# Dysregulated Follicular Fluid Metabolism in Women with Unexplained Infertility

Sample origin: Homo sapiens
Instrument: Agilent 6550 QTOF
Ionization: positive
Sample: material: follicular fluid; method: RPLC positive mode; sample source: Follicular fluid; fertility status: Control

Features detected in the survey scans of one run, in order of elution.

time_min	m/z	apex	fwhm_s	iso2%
16.72	296.183	4.8e3	31	-
16.72	290.266	3.7e3	268	-
16.72	263.078	2.7e3	197	-
16.72	835.596	2.5e3	20	-
16.72	814.620	2.4e3	17	-
16.72	135.079	2.1e3	26	-
16.72	732.603	2.0e3	20	-
16.80	368.421	9.6e3	261	-
16.80	272.255	3.1e3	233	-
16.80	214.250	2.5e3	34	-
16.80	340.389	2.2e3	31	-
16.80	124.083	2.0e3	55	-
16.87	284.328	1.1e4	223	-
16.87	343.292	7.3e3	31	-
16.87	240.229	6.0e3	34	-
16.87	123.079	5.4e3	132	-
16.87	371.323	4.4e3	43	-
16.87	399.354	3.1e3	23	-
16.87	268.260	2.9e3	34	-
16.87	312.358	2.2e3	18	-
16.87	189.099	1.8e3	23	-
16.87	113.082	1.6e3	24	-
16.87	384.769	1.6e3	28	-
16.87	585.369	1.6e3	26	-
16.87	210.077	1.2e3	31	-
16.97	546.348	1.5e4	23	15
16.97	201.041	1.2e4	42	-
16.97	125.985	7.8e3	44	-
16.97	568.334	6.5e3	23	-
16.97	494.320	6.5e3	28	-
16.97	267.644	5.7e3	18	-
16.97	188.033	5.6e3	41	-
16.97	542.316	4.9e3	18	-
16.97	468.304	4.9e3	24	-
16.97	112.976	3.9e3	49	-
16.97	510.351	3.7e3	18	-
16.97	730.259	3.6e3	18	-
16.97	316.242	3.6e3	31	-
16.97	184.026	3.4e3	44	-
16.97	570.258	3.1e3	18	-
16.97	580.289	2.9e3	40	-
16.97	268.151	2.9e3	39	-
16.97	314.229	2.8e3	36	-
16.97	445.632	2.8e3	14	-
16.97	482.355	2.8e3	23	-
16.97	478.322	2.6e3	23	-
16.97	121.037	2.6e3	34	-
16.97	570.348	2.5e3	18	-
16.97	566.316	2.4e3	18	-
16.97	480.339	2.3e3	23	-
16.97	148.112	2.3e3	31	-
16.97	613.253	2.2e3	18	-
16.97	508.369	2.0e3	18	-
16.97	482.319	2.0e3	28	-
16.97	572.365	1.5e3	18	-
16.97	486.357	1.5e3	24	-
16.97	140.960	1.4e3	70	-
16.97	288.214	1.4e3	19	-
16.97	149.059	1.1e3	29	-
16.97	102.968	9.3e2	32	-
17.05	143.997	1.0e4	47	-
17.05	704.230	9.4e3	24	-
17.05	150.111	9.2e3	28	-
17.05	702.233	9.0e3	24	-
17.05	585.223	6.7e3	24	-
17.05	162.111	3.9e3	24	-
17.05	159.970	2.4e3	64	-
17.05	243.180	2.3e3	31	-
17.05	171.018	2.0e3	33	-
17.05	187.062	1.9e3	81	-
17.05	141.981	1.8e3	84	-
17.05	157.974	1.7e3	43	-
17.05	188.089	1.6e3	22	-
17.05	273.108	1.5e3	31	-
17.05	247.142	1.3e3	23	-
17.05	324.732	1.2e3	21	-
17.05	160.095	1.2e3	26	-
17.05	182.900	1.2e3	18	-
17.05	134.116	1.2e3	18	-
17.05	193.157	9.9e2	23	-
17.05	247.163	9.3e2	18	-
17.05	110.007	7.7e2	46	-
17.11	173.010	4.3e3	49	-
17.11	139.986	3.5e3	275	-
17.11	133.925	2.9e3	116	-
17.11	236.147	2.7e3	18	-
17.11	146.993	2.4e3	44	-
17.11	163.119	2.3e3	31	-
17.11	188.068	2.0e3	32	-
17.11	131.116	2.0e3	23	-
17.11	127.978	1.7e3	37	-
17.11	101.105	1.4e3	35	-
17.11	166.084	1.3e3	27	-
17.11	161.010	1.2e3	34	-
17.11	128.068	1.2e3	113	-
17.11	130.084	1.2e3	46	-
17.11	169.052	9.8e2	18	-
17.11	190.930	9.6e2	29	-
17.11	250.801	8.9e2	24	-
17.11	141.065	8.7e2	19	-
17.11	146.115	8.7e2	21	-
17.11	131.084	8.3e2	27	-
17.11	141.034	8.3e2	43	-
17.11	215.076	7.3e2	26	-
17.11	207.135	6.6e2	29	-
17.19	131.928	7.3e3	130	-
17.19	148.943	5.5e3	142	-
17.19	132.100	3.6e3	34	-
17.19	189.970	2.6e3	126	-
17.19	189.989	1.9e3	37	-
17.19	108.055	1.7e3	39	-
17.19	145.964	1.7e3	53	-
17.19	156.032	1.2e3	48	-
17.19	190.846	1.1e3	24	-
17.19	308.759	1.0e3	29	-
17.19	366.717	9.1e2	21	-
17.19	174.952	8.4e2	76	-
17.19	206.984	8.3e2	90	-
17.19	126.053	7.3e2	18	-
17.23	144.100	1.5e4	30	-
17.23	141.957	9.3e3	115	-
17.23	194.116	6.2e3	38	-
17.23	114.982	4.6e3	77	-
17.23	179.115	2.4e3	15	-
17.23	151.084	2.4e3	26	-
17.23	150.941	2.1e3	91	-
17.23	140.069	1.6e3	40	-
17.23	102.947	1.6e3	107	-
17.23	112.954	1.3e3	66	-
17.23	149.946	1.2e3	16	-
17.23	190.068	1.1e3	113	-
17.23	269.116	1.0e3	46	-
17.23	106.084	1.0e3	29	-
17.23	382.690	8.2e2	11	-
17.23	189.123	7.6e2	18	-
17.23	132.078	7.5e2	37	-
17.23	310.757	7.2e2	29	-
17.23	287.938	7.1e2	12	-
17.23	224.127	6.4e2	10	-
17.23	252.798	4.9e2	11	-
17.27	152.055	6.2e3	43	-
17.27	333.101	3.7e3	42	-
17.27	112.998	2.6e3	40	-
17.27	111.982	1.3e3	103	-
17.27	175.116	1.2e3	122	-
17.27	248.803	7.2e2	19	-
17.27	146.090	6.8e2	120	-
17.27	185.126	6.5e2	21	-
17.27	243.682	6.3e2	21	-
17.27	198.120	5.9e2	23	-
17.31	128.998	9.7e2	69	-
17.31	118.064	8.6e2	18	-
17.31	159.045	8.6e2	19	-
17.31	159.076	6.1e2	10	-
17.31	173.056	5.8e2	13	-
17.36	128.950	4.2e3	83	-
17.36	218.021	1.8e3	90	-
17.36	111.967	1.6e3	86	-
17.36	179.024	9.8e2	21	-
17.36	119.058	9.4e2	29	-
17.36	175.143	9.4e2	15	-
17.36	191.966	9.3e2	95	-
17.36	156.008	7.6e2	88	-
17.36	129.933	6.9e2	65	-
17.36	115.074	4.9e2	32	-
17.36	124.955	4.1e2	19	-
17.37	147.022	2.6e3	24	-
17.37	154.988	1.9e3	101	-
17.37	135.043	1.9e3	79	-
17.37	175.017	1.5e3	16	-
17.37	157.031	8.6e2	23	-
17.37	100.955	7.5e2	79	-
17.37	222.111	7.2e2	35	-
17.41	169.987	2.9e3	77	-
17.41	207.078	2.3e3	30	-
17.41	186.998	1.5e3	84	-
17.41	189.158	1.4e3	11	-
17.41	163.073	1.1e3	27	-
17.41	109.064	1.0e3	16	-
17.41	147.043	9.7e2	15	-
17.41	190.937	8.2e2	21	-
17.41	131.980	8.1e2	60	-
17.41	146.977	7.6e2	64	-
17.41	100.942	7.0e2	27	-
17.41	133.042	7.0e2	44	-
17.41	219.096	6.3e2	30	-
17.41	242.921	5.3e2	75	-
17.41	284.929	5.1e2	32	-
17.41	171.061	4.6e2	24	-
17.41	105.031	3.7e2	27	-
17.45	160.053	3.3e3	38	-
17.45	161.037	2.3e3	32	-
17.45	137.038	2.1e3	40	-
17.45	101.017	2.0e3	27	-
17.45	172.987	1.7e3	110	-
17.45	129.968	1.6e3	52	-
17.45	128.982	1.2e3	47	-
17.45	145.033	1.2e3	156	-
17.45	113.023	9.8e2	70	-
17.45	178.121	7.4e2	41	-
17.45	300.911	6.3e2	21	-
17.45	167.032	5.1e2	56	-
17.45	100.966	4.8e2	32	-
17.45	175.086	4.5e2	23	-
17.50	177.068	1.4e4	32	-
17.50	209.074	5.8e3	42	-
17.50	171.111	2.3e3	23	-
17.50	221.111	1.5e3	40	-
17.50	161.053	1.3e3	17	-
17.50	193.080	1.3e3	30	-
17.50	227.015	1.2e3	39	-
17.50	202.999	1.1e3	35	-
17.50	102.012	1.0e3	44	-
17.50	117.048	9.2e2	35	-
17.50	170.990	8.8e2	42	-
17.50	195.035	8.3e2	32	-
17.50	237.034	7.6e2	70	-
17.50	250.982	7.6e2	11	-
17.50	100.033	7.5e2	35	-
17.50	207.059	6.7e2	30	-
17.50	189.069	5.9e2	73	-
17.50	214.014	5.7e2	37	-
17.50	215.088	4.8e2	30	-
17.50	243.024	4.5e2	19	-
17.50	273.010	4.4e2	37	-
17.50	510.833	3.6e2	19	-
17.54	119.027	1.2e4	30	71
17.54	158.972	1.1e4	123	-
17.54	259.056	7.1e3	51	6
17.54	163.033	6.3e3	40	-
17.54	162.049	5.4e3	30	-
17.54	239.050	3.8e3	48	-
17.54	255.045	3.0e3	45	-
17.54	156.974	2.3e3	44	-
17.54	211.019	2.2e3	30	-
17.54	139.034	2.0e3	32	-
17.54	214.969	1.5e3	30	-
17.54	114.964	1.1e3	86	-
17.54	147.052	9.9e2	19	-
17.54	182.965	8.5e2	47	-
17.54	142.960	8.1e2	52	-
17.54	131.049	8.1e2	35	-
17.54	211.070	8.0e2	19	-
17.54	157.051	7.9e2	18	-
17.54	219.115	7.8e2	27	-
17.54	105.953	7.7e2	63	-
17.54	192.938	7.2e2	82	-
17.54	328.957	7.2e2	16	-
17.54	270.915	7.1e2	37	-
17.54	180.950	7.0e2	32	-
17.54	285.056	6.4e2	54	-
17.54	434.854	6.2e2	56	-
17.54	392.949	6.2e2	60	-
17.54	273.072	6.0e2	32	-
17.54	150.054	5.8e2	45	-
17.54	126.062	5.7e2	35	-
17.54	109.027	5.7e2	16	-
17.54	180.017	5.6e2	39	-
17.54	221.074	5.5e2	58	-
17.54	123.002	5.4e2	39	-
17.54	230.011	4.8e2	37	-
17.54	299.106	4.3e2	26	-
17.54	174.030	3.7e2	19	-
17.58	199.999	5.8e3	66	-
17.58	241.046	3.8e3	42	-
17.58	213.015	2.7e3	46	-
17.58	217.011	2.7e3	60	-
17.58	127.121	2.1e3	16	-
17.58	201.000	1.8e3	60	-
17.58	198.003	1.7e3	40	-
17.58	329.027	1.5e3	36	-
17.58	258.926	1.3e3	69	-
17.58	179.988	1.3e3	42	-
17.58	271.056	1.2e3	50	-
17.58	238.030	1.1e3	31	-
17.58	103.954	9.7e2	91	-
17.58	123.018	8.8e2	34	-
17.58	280.908	8.2e2	47	-
17.58	378.937	7.9e2	40	-
17.58	114.946	7.4e2	60	-
17.58	164.041	7.4e2	19	-
17.58	216.966	6.4e2	29	-
17.58	360.931	6.3e2	45	-
17.58	238.992	5.3e2	59	-
17.58	278.973	5.2e2	68	-
17.58	151.050	4.9e2	23	-
17.58	137.130	4.5e2	16	-
17.62	197.003	1.3e4	43	-
17.62	112.098	4.6e3	11	-
17.62	239.029	2.3e3	34	-
17.62	145.096	2.1e3	14	-
17.62	172.954	1.7e3	129	-
17.62	167.065	1.4e3	21	-
17.62	316.967	1.4e3	59	-
17.62	204.006	1.0e3	61	-
17.62	320.897	1.0e3	70	-
17.62	215.014	8.8e2	53	-
17.62	452.877	8.5e2	45	-
17.62	182.059	8.2e2	24	-
17.62	275.979	8.1e2	55	-
17.62	180.988	7.5e2	65	-
17.62	333.022	7.3e2	55	-
17.62	104.007	6.5e2	34	-
17.62	299.015	6.1e2	29	-
17.62	255.102	5.8e2	27	-
17.62	317.965	5.0e2	50	-
17.62	224.998	4.7e2	36	-
17.62	151.937	4.6e2	19	-
17.62	117.994	4.2e2	29	-
17.62	304.991	4.0e2	53	-
17.66	257.041	1.4e4	50	-
17.66	315.011	1.0e4	58	-
17.66	229.010	3.8e3	45	-
17.66	376.896	2.4e3	60	-
17.66	289.066	1.5e3	48	-
17.66	297.997	1.1e3	40	-
17.66	178.993	8.3e2	30	-
17.66	340.965	5.5e2	27	-
17.66	336.036	5.3e2	66	-
17.66	170.046	5.0e2	32	-
17.66	418.901	4.4e2	17	-
17.66	290.991	3.9e2	40	-
17.66	363.032	3.7e2	26	-
17.66	227.073	3.5e2	24	-
17.73	240.026	2.4e3	50	-
17.73	345.022	1.4e3	45	-
17.73	277.975	1.3e3	83	-
17.73	181.984	1.2e3	55	-
17.73	138.962	1.2e3	66	-
17.73	316.936	8.7e2	79	-
17.73	191.082	7.6e2	44	-
17.73	181.012	7.4e2	84	-
17.73	334.910	5.3e2	35	-
17.73	263.234	5.2e2	54	-
17.73	204.057	5.1e2	24	-
17.73	257.967	4.8e2	21	-
17.73	256.046	4.7e2	27	-
17.73	232.037	4.4e2	44	-
17.73	393.286	4.4e2	37	-
17.73	216.025	4.1e2	35	-
17.77	287.052	3.0e3	59	-
17.77	274.980	2.6e3	55	-
17.77	317.010	2.2e3	64	-
17.77	335.037	2.0e3	56	-
17.77	337.052	1.7e3	48	-
17.77	256.970	1.2e3	59	-
17.77	357.058	7.1e2	65	-
17.77	319.042	5.8e2	49	-
17.77	241.953	5.3e2	38	-
17.77	231.024	5.3e2	48	-
17.77	192.029	4.6e2	34	-
17.77	352.955	4.0e2	21	-
17.77	150.024	3.8e2	28	-
17.81	276.977	5.0e3	90	-
17.81	316.011	2.3e3	55	-
17.81	240.047	7.2e2	34	-
17.81	161.070	6.9e2	45	-
17.81	255.100	5.6e2	25	-
17.81	365.048	5.1e2	30	-
17.81	278.991	4.5e2	27	-
17.81	378.896	4.5e2	43	-
17.81	185.909	3.3e2	27	-
17.85	211.073	6.7e2	19	-
17.85	202.043	5.9e2	26	-
17.85	269.915	4.5e2	40	-
17.85	234.949	4.5e2	42	-
17.85	126.954	4.1e2	21	-
17.85	207.134	3.7e2	26	-
17.85	318.936	3.6e2	14	-
17.85	428.838	3.4e2	64	-
17.90	298.981	9.1e2	43	-
17.90	306.987	6.9e2	71	-
17.90	181.015	6.1e2	24	-
17.90	201.072	5.4e2	71	-
17.90	302.959	4.7e2	23	-
17.94	258.965	1.1e3	72	-
17.94	101.078	6.1e2	109	-
17.94	158.074	5.5e2	13	-
17.94	235.961	5.0e2	32	-
17.97	374.977	8.9e2	70	-
17.97	269.060	5.4e2	37	-
17.97	193.933	3.8e2	26	-
17.97	236.944	3.3e2	21	-
18.01	164.919	1.1e3	56	-
18.01	211.071	7.6e2	50	-
18.01	232.965	7.4e2	91	-
18.01	157.972	6.6e2	43	-
18.01	164.045	6.2e2	21	-
18.01	207.947	6.1e2	121	-
18.01	200.976	5.7e2	36	-
18.01	233.078	5.2e2	48	-
18.01	125.963	4.5e2	23	-
18.01	185.036	4.4e2	21	-
18.02	309.028	4.8e2	65	-
18.02	116.011	4.4e2	23	-
18.02	400.856	3.7e2	18	-
18.02	129.053	3.7e2	9	-
18.02	299.991	3.6e2	42	-
18.08	182.996	8.7e2	25	-
18.08	137.131	5.8e2	9	-
